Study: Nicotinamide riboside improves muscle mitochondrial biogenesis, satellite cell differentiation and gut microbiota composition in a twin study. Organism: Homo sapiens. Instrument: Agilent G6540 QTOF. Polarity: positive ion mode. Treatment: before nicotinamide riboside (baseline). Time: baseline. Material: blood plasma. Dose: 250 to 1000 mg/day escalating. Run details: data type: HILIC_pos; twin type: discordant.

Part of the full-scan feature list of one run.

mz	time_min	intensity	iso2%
138.055	2.30	1.3e3	-
299.141	2.30	9.4e2	-
182.985	2.30	6.1e2	-
193.143	2.30	5.9e2	-
386.123	2.30	4.8e2	-
172.956	2.30	4.0e2	-
302.195	2.30	3.9e2	-
312.325	2.31	1.1e3	-
336.317	2.31	1.0e3	-
358.093	2.31	8.0e2	-
584.263	2.31	4.1e2	-
784.576	2.31	4.1e2	-
90.935	2.32	4.2e2	-
732.548	2.32	3.9e2	-
466.297	2.33	1.4e3	29
116.081	2.33	5.0e2	-
309.297	2.33	4.9e2	-
659.513	2.33	4.9e2	-
155.117	2.34	5.8e2	-
122.056	2.34	5.0e2	-
213.141	2.34	4.2e2	-
452.274	2.34	3.9e2	-
422.347	2.35	7.2e2	-
708.496	2.35	6.9e2	-
702.532	2.35	6.0e2	-
484.313	2.35	4.3e2	-
250.144	2.36	9.7e2	-
158.962	2.36	5.6e2	-
786.599	2.36	4.3e2	-
513.418	2.37	8.7e2	-
280.237	2.37	5.3e2	-
251.184	2.37	5.2e2	-
385.350	2.37	4.9e2	-
521.273	2.38	1.4e3	-
210.163	2.38	5.1e2	-
199.129	2.39	8.1e2	-
155.082	2.41	1.1e3	-
585.475	2.41	6.0e2	-
325.204	2.41	4.2e2	-
409.371	2.42	8.2e2	-
